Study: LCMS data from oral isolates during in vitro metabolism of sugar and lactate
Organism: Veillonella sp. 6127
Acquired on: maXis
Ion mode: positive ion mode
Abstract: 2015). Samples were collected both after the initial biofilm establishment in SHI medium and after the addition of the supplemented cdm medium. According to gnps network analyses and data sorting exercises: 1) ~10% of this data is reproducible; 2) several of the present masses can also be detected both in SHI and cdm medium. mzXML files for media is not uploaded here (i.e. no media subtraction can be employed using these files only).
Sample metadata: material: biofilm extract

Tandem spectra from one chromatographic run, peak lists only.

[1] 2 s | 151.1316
Mass, Relative (%)
93.070, 9
99.984, 8
104.010, 10
104.956, 9
105.068, 10
114.986, 7
115.056, 8
115.959, 3
120.081, 9
132.002, 14
134.097, 29
135.015, 5
135.104, 100
135.875, 5
136.110, 16
148.113, 4
149.011, 5
149.062, 11
151.131, 33

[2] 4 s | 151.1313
Mass, Relative (%)
97.989, 3
105.054, 2
107.073, 4
111.009, 3
116.934, 3
117.069, 3
119.074, 4
120.077, 5
121.086, 4
122.096, 3
127.011, 4
131.829, 3
132.003, 8
132.026, 4
134.096, 36
134.145, 4
134.888, 3
134.937, 4
135.104, 100
136.107, 17
137.108, 4
148.114, 11
151.129, 29

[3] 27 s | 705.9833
Mass, Relative (%)
225.943, 8
244.905, 8
330.857, 10
351.966, 8
365.140, 8
371.787, 8
400.944, 15
412.976, 7
432.799, 7
446.966, 8
451.910, 7
455.984, 7
457.976, 10
461.334, 11
462.861, 15
477.921, 9
509.382, 15
517.997, 10
519.008, 9
522.009, 9
538.008, 13
540.004, 7
541.249, 9
582.015, 35
598.843, 14
602.028, 16
603.002, 13
604.237, 7
622.031, 9
643.921, 10
644.007, 100
645.012, 7
645.998, 17
646.049, 8
657.970, 10
705.983, 49

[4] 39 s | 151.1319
Mass, Relative (%)
106.065, 8
107.075, 4
107.091, 6
108.082, 8
110.973, 5
120.081, 8
122.099, 8
124.016, 5
131.996, 7
132.085, 7
134.096, 48
135.010, 6
135.105, 100
136.107, 16
137.111, 6
148.116, 4
151.130, 24

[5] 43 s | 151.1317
Mass, Relative (%)
107.077, 2
110.975, 2
115.060, 3
116.062, 3
116.968, 4
120.078, 10
122.017, 3
122.092, 4
123.011, 4
124.010, 2
126.966, 3
128.018, 5
132.005, 6
133.926, 3
134.095, 34
135.104, 100
136.053, 3
136.107, 14
137.106, 4
148.112, 4
149.108, 4
151.130, 21

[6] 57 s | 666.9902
Mass, Relative (%)
105.031, 13
186.957, 10
238.959, 9
280.833, 7
290.988, 10
329.949, 12
393.974, 12
436.971, 9
441.237, 9
478.008, 9
505.026, 9
507.982, 11
518.926, 7
526.443, 6
538.955, 9
540.006, 5
541.022, 12
558.023, 8
578.784, 11
579.474, 10
581.939, 11
605.250, 14
608.869, 10
622.025, 100
622.235, 11
623.026, 4
661.442, 5

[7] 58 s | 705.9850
Mass, Relative (%)
249.983, 11
289.161, 13
334.848, 11
404.267, 12
438.774, 14
455.973, 10
476.986, 8
477.990, 11
493.920, 9
518.999, 9
520.006, 11
539.385, 14
542.004, 10
553.972, 11
563.011, 15
568.802, 11
576.932, 8
576.985, 12
579.244, 10
585.940, 15
602.014, 59
620.995, 11
622.028, 9
623.005, 10
639.349, 11
644.007, 100
644.076, 11
645.010, 20
645.988, 9
647.006, 10
655.981, 9
661.851, 10
663.952, 8
665.953, 9
685.967, 12
689.019, 11

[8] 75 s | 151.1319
Mass, Relative (%)
90.973, 6
93.069, 7
120.078, 17
121.082, 7
122.059, 7
132.010, 12
132.080, 8
133.011, 8
134.096, 47
135.103, 100
135.946, 3
135.972, 6
136.107, 23
148.111, 6
149.120, 7
151.130, 43

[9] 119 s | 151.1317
Mass, Relative (%)
92.057, 4
103.050, 7
108.084, 7
118.068, 4
120.080, 21
121.083, 6
128.018, 7
128.988, 8
130.880, 3
132.004, 11
132.076, 5
132.981, 6
134.096, 25
135.103, 100
135.128, 6
136.108, 25
148.104, 6
151.133, 23

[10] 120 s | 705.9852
Mass, Relative (%)
125.991, 8
134.997, 9
261.053, 9
341.931, 8
362.994, 11
400.933, 10
405.072, 7
409.953, 11
415.975, 6
430.959, 10
434.009, 7
438.911, 7
442.961, 10
477.997, 14
518.006, 6
522.883, 10
540.018, 11
582.014, 9
583.019, 9
586.451, 10
596.032, 9
599.964, 9
602.020, 25
612.026, 7
613.967, 8
622.027, 7
640.920, 7
644.006, 100
644.092, 11
645.009, 20
646.009, 9
658.109, 9
662.000, 8
677.979, 13
703.994, 12
705.981, 68

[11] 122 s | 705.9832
Mass, Relative (%)
107.966, 10
211.144, 11
268.961, 9
278.002, 13
291.940, 12
319.051, 12
359.828, 11
359.933, 12
371.418, 8
406.996, 7
419.934, 10
420.288, 7
437.029, 7
451.788, 18
458.236, 7
527.868, 8
582.004, 19
585.839, 10
602.011, 30
607.823, 8
612.508, 12
617.965, 8
619.963, 7
622.025, 9
637.981, 11
639.988, 7
643.492, 8
644.007, 100
645.016, 18
645.139, 9
646.014, 7
646.987, 8
648.576, 8
667.007, 9
685.972, 11
705.978, 36

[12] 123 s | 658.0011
Mass, Relative (%)
150.130, 51
261.089, 70
295.973, 51
341.089, 49
345.969, 58
389.032, 47
429.325, 39
436.867, 58
443.363, 46
504.824, 49
505.102, 53
508.206, 67
525.840, 59
577.061, 39
582.885, 63
583.029, 41
597.199, 47
605.211, 81
613.868, 46
621.788, 48
622.021, 51
622.061, 51
641.000, 100
650.001, 99
652.032, 76

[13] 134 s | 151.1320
Mass, Relative (%)
106.062, 8
110.007, 14
110.975, 7
120.080, 16
132.007, 9
132.085, 15
134.094, 31
135.105, 100
135.131, 8
136.105, 20
151.130, 15

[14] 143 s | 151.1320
Mass, Relative (%)
100.992, 12
106.068, 3
108.078, 6
112.007, 6
113.961, 5
116.936, 4
117.978, 3
120.044, 5
120.081, 20
122.116, 2
128.014, 4
128.984, 5
132.005, 10
134.096, 24
134.943, 12
135.104, 100
135.942, 2
136.109, 22
137.101, 2
146.994, 4
151.131, 15

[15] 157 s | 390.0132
Mass, Relative (%)
143.981, 55
149.017, 76
174.997, 76
187.971, 83
264.926, 91
270.976, 64
271.930, 55
280.156, 63
302.961, 54
321.751, 100
328.992, 88
329.989, 54
342.244, 58
342.926, 88
349.005, 63
359.024, 86
360.005, 71
361.010, 76
364.254, 55
367.044, 77
370.043, 58
372.032, 60
377.008, 85
378.997, 85

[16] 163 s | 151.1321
Mass, Relative (%)
107.073, 8
112.952, 7
119.074, 4
120.079, 17
122.024, 7
124.024, 10
132.003, 9
132.084, 7
134.095, 23
134.939, 6
135.104, 100
135.946, 9
136.108, 17
136.913, 4
141.956, 7
149.135, 9
151.131, 33

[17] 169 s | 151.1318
Mass, Relative (%)
106.060, 8
107.071, 9
110.977, 9
118.068, 5
119.083, 7
120.080, 17
121.082, 12
122.019, 8
122.094, 8
128.018, 8
128.984, 6
132.002, 29
134.094, 26
135.104, 100
136.000, 4
136.107, 22
151.129, 22

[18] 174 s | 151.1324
Mass, Relative (%)
103.054, 8
107.074, 8
108.084, 7
109.073, 10
110.011, 8
110.061, 7
111.011, 7
116.932, 8
120.082, 14
121.080, 8
123.068, 7
128.016, 7
132.002, 7
134.095, 46
134.939, 6
135.104, 100
135.147, 8
136.074, 6
136.109, 10
146.095, 7
146.992, 6
149.125, 7
151.131, 42

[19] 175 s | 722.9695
Mass, Relative (%)
228.978, 6
232.980, 11
283.970, 7
329.957, 8
372.939, 8
380.937, 5
400.423, 11
401.918, 12
425.921, 6
433.869, 13
487.927, 9
519.983, 8
558.243, 5
582.016, 9
602.020, 18
622.022, 11
623.064, 11
631.308, 8
638.755, 13
642.029, 8
644.006, 100
645.003, 4
647.659, 6
651.615, 9
681.061, 8
696.967, 9
705.981, 14
706.975, 8

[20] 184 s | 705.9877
Mass, Relative (%)
231.118, 12
307.987, 20
314.987, 10
379.939, 8
383.945, 13
389.919, 9
407.896, 13
454.067, 13
459.895, 10
467.011, 15
472.831, 9
492.903, 13
516.920, 11
537.996, 9
538.904, 10
540.009, 10
568.849, 10
581.060, 8
584.039, 6
588.177, 7
602.019, 10
602.995, 6
603.064, 10
605.907, 7
622.018, 15
623.238, 6
644.009, 100
645.007, 33
646.201, 9
648.986, 8
651.209, 6
658.002, 9
659.728, 8
665.974, 12
690.002, 7
698.970, 8

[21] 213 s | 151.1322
Mass, Relative (%)
92.051, 5
92.872, 2
95.072, 5
100.940, 3
103.052, 5
107.069, 5
110.006, 8
119.076, 4
120.082, 12
121.086, 8
132.001, 13
133.089, 6
134.097, 38
135.061, 5
135.103, 100
136.106, 13
137.095, 4
151.129, 21

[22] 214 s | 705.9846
Mass, Relative (%)
115.041, 9
167.940, 11
273.978, 16
277.342, 13
302.981, 13
332.659, 13
336.978, 12
388.039, 13
411.930, 9
442.806, 9
450.473, 13
461.082, 11
476.960, 10
480.875, 12
503.042, 12
533.930, 11
562.015, 11
575.824, 11
577.516, 9
582.019, 10
597.972, 12
601.057, 11
602.012, 16
603.024, 9
608.972, 10
616.223, 14
619.077, 10
622.033, 11
631.998, 12
632.263, 9
642.901, 9
644.006, 100
645.010, 26
646.940, 10
686.853, 12
705.980, 28

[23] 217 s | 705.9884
Mass, Relative (%)
253.906, 10
260.953, 10
263.952, 14
279.886, 7
303.886, 12
320.991, 12
337.902, 10
341.203, 6
363.203, 8
364.919, 8
398.235, 7
408.025, 9
457.985, 14
490.921, 12
507.878, 16
515.907, 8
516.883, 8
525.995, 6
545.837, 9
557.970, 12
580.907, 7
582.012, 13
584.134, 17
602.024, 26
617.954, 9
622.011, 17
637.983, 9
643.936, 9
644.009, 100
645.023, 31
657.965, 7
658.042, 7
658.982, 7
664.003, 15
682.947, 8
690.028, 10

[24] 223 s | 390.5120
Mass, Relative (%)
149.028, 47
185.163, 38
204.887, 39
204.955, 40
229.017, 46
235.010, 46
243.078, 36
244.937, 46
247.926, 43
249.015, 43
274.928, 39
277.136, 38
279.973, 38
307.097, 35
328.985, 43
331.959, 40
339.984, 37
340.953, 61
344.941, 40
346.117, 39
347.912, 42
348.999, 51
350.046, 47
358.003, 44
360.009, 48
360.258, 43
369.021, 48
373.961, 100
374.939, 40
377.960, 35
382.068, 48

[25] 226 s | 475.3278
Mass, Relative (%)
194.008, 5
227.109, 3
237.025, 2
248.987, 5
276.011, 5
288.908, 4
292.807, 4
292.886, 6
304.938, 3
320.931, 3
321.205, 3
329.816, 3
331.219, 2
337.000, 4
338.975, 3
339.980, 4
346.995, 5
396.962, 6
406.912, 4
415.143, 3
417.222, 6
423.268, 4
457.312, 4
463.950, 4
468.828, 3
469.656, 3
473.091, 4
475.324, 100

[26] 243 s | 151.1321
Mass, Relative (%)
90.935, 6
94.063, 4
106.064, 5
107.069, 7
110.006, 5
110.975, 4
112.009, 8
113.007, 6
115.054, 4
120.081, 42
121.089, 7
122.092, 7
124.086, 4
129.018, 4
132.002, 7
132.960, 6
133.956, 7
134.096, 50
135.104, 100
136.109, 18
137.111, 11
137.158, 5
149.023, 5
151.129, 38

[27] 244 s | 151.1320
Mass, Relative (%)
88.014, 4
91.051, 3
94.065, 3
97.953, 4
105.054, 4
106.062, 5
107.069, 5
110.972, 4
119.072, 4
120.079, 9
121.080, 3
132.001, 4
132.078, 3
133.087, 4
134.097, 26
134.999, 3
135.031, 4
135.104, 100
136.081, 4
136.107, 19
137.100, 3
148.112, 5
151.130, 21

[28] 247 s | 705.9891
Mass, Relative (%)
173.075, 15
277.136, 10
291.940, 10
319.005, 14
337.186, 12
377.987, 15
384.940, 8
424.875, 10
441.329, 11
466.934, 14
468.242, 11
475.180, 7
477.008, 12
482.894, 11
498.904, 11
527.896, 10
559.998, 12
567.895, 10
574.492, 8
582.013, 12
602.018, 21
622.016, 11
634.121, 8
636.052, 8
637.971, 8
642.685, 7
644.007, 100
645.003, 24
646.004, 8
648.297, 7
657.920, 6
666.976, 8
671.187, 11
685.983, 8
687.918, 9
697.981, 7

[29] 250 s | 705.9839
Mass, Relative (%)
310.899, 13
328.902, 9
365.125, 8
369.060, 11
394.942, 13
403.135, 10
420.962, 8
424.842, 10
450.009, 16
456.904, 12
468.850, 13
481.399, 9
481.679, 13
518.006, 10
519.997, 8
522.009, 8
538.904, 12
543.079, 9
553.939, 10
565.001, 8
565.976, 12
569.248, 7
582.032, 9
602.017, 9
603.029, 9
604.893, 8
622.031, 11
623.024, 12
637.976, 9
642.967, 10
644.016, 100
645.007, 17
646.024, 10
666.991, 11
703.978, 10
705.977, 43

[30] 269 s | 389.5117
Mass, Relative (%)
149.028, 59
229.922, 58
237.022, 64
238.919, 54
247.933, 58
248.924, 48
253.929, 50
260.074, 81
274.878, 60
288.979, 64
303.189, 51
308.001, 51
309.175, 76
311.096, 57
337.365, 68
338.078, 72
348.428, 81
348.992, 100
359.669, 57
359.956, 61
360.011, 71
369.259, 81
380.968, 57
387.275, 63

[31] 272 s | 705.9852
Mass, Relative (%)
184.071, 8
258.878, 12
313.202, 10
383.022, 10
417.234, 8
423.219, 7
452.719, 6
455.977, 8
457.989, 10
466.951, 6
494.946, 7
497.962, 9
500.853, 11
520.968, 6
525.895, 6
562.001, 7
562.483, 8
568.545, 10
573.000, 13
599.058, 8
602.021, 17
617.790, 6
619.839, 7
637.951, 8
638.011, 8
638.936, 9
644.010, 100
645.013, 24
646.095, 12
647.937, 9
648.525, 8
649.539, 7
655.151, 7
665.974, 6
675.230, 6
705.982, 15

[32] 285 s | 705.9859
Mass, Relative (%)
172.957, 13
184.077, 14
248.864, 12
286.969, 14
292.927, 16
310.998, 9
365.125, 10
375.943, 11
395.124, 9
422.306, 8
448.967, 9
449.971, 11
461.001, 9
510.915, 15
519.843, 10
522.369, 8
522.883, 9
526.991, 15
531.799, 10
532.832, 7
540.999, 12
582.019, 9
602.014, 13
608.913, 8
614.984, 11
622.047, 11
639.993, 9
640.039, 7
644.010, 100
644.093, 12
645.027, 30
645.999, 7
649.757, 7
658.829, 7
704.226, 7
705.980, 26

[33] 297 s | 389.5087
Mass, Relative (%)
130.928, 42
172.981, 41
189.001, 45
226.968, 48
239.948, 54
247.933, 43
250.150, 40
251.922, 47
269.935, 45
272.971, 71
287.010, 44
294.936, 43
297.984, 63
316.855, 42
318.000, 100
335.879, 56
335.941, 54
336.098, 64
337.998, 46
345.185, 46
346.958, 68
349.019, 63
353.959, 45
360.002, 65
366.030, 42
369.011, 53
371.963, 50
373.951, 47
380.153, 52

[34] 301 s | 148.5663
Mass, Relative (%)
103.052, 6
108.078, 7
118.963, 6
120.080, 11
124.015, 7
125.018, 6
132.005, 7
133.084, 5
134.096, 27
135.103, 100
136.086, 3
136.107, 5
136.141, 3
146.992, 8

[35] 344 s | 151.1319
Mass, Relative (%)
86.907, 3
95.081, 4
105.054, 2
106.066, 2
110.973, 3
116.053, 2
117.067, 3
118.069, 3
119.076, 2
120.082, 12
122.101, 2
126.004, 4
128.016, 4
128.984, 3
132.002, 4
134.097, 27
135.104, 100
135.162, 4
136.108, 7
145.927, 3
148.111, 2
149.057, 4
151.131, 16

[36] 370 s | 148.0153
Mass, Relative (%)
90.979, 7
97.951, 6
105.034, 6
106.005, 10
106.060, 3
108.082, 5
120.079, 10
122.099, 5
124.012, 4
132.006, 14
132.067, 5
134.098, 20
135.104, 100
136.107, 6
140.958, 3
143.173, 4

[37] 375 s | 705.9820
Mass, Relative (%)
184.070, 15
308.291, 9
316.947, 10
368.025, 11
381.932, 8
390.887, 12
397.934, 8
442.857, 12
480.060, 17
486.860, 14
487.910, 8
492.895, 8
493.947, 14
506.830, 12
514.828, 10
517.939, 10
525.166, 10
558.032, 11
564.023, 8
564.557, 8
564.931, 10
571.944, 8
581.992, 10
599.351, 10
602.024, 9
603.025, 14
619.944, 9
623.159, 9
625.885, 8
631.479, 8
644.005, 100
645.012, 11
645.210, 10
646.844, 12
662.948, 9
703.582, 10

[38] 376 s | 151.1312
Mass, Relative (%)
97.989, 2
107.076, 4
110.096, 3
119.013, 2
119.074, 3
120.080, 7
134.096, 28
135.103, 100
136.105, 11
138.092, 2
148.110, 2
151.131, 14

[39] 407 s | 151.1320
Mass, Relative (%)
70.018, 2
103.050, 3
104.063, 2
106.064, 5
107.075, 3
117.059, 3
118.071, 2
119.069, 2
120.080, 5
129.989, 2
133.020, 3
133.089, 3
134.097, 38
135.104, 100
136.108, 17
146.064, 3
148.113, 3
149.061, 3
151.130, 15

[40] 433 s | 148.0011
Mass, Relative (%)
89.942, 5
95.075, 7
96.079, 7
106.003, 5
107.003, 5
108.080, 5
118.064, 6
120.083, 22
124.014, 5
128.986, 6
133.087, 7
134.014, 5
134.096, 43
135.103, 100
135.824, 4
136.107, 6
136.144, 3
138.092, 6
143.998, 6
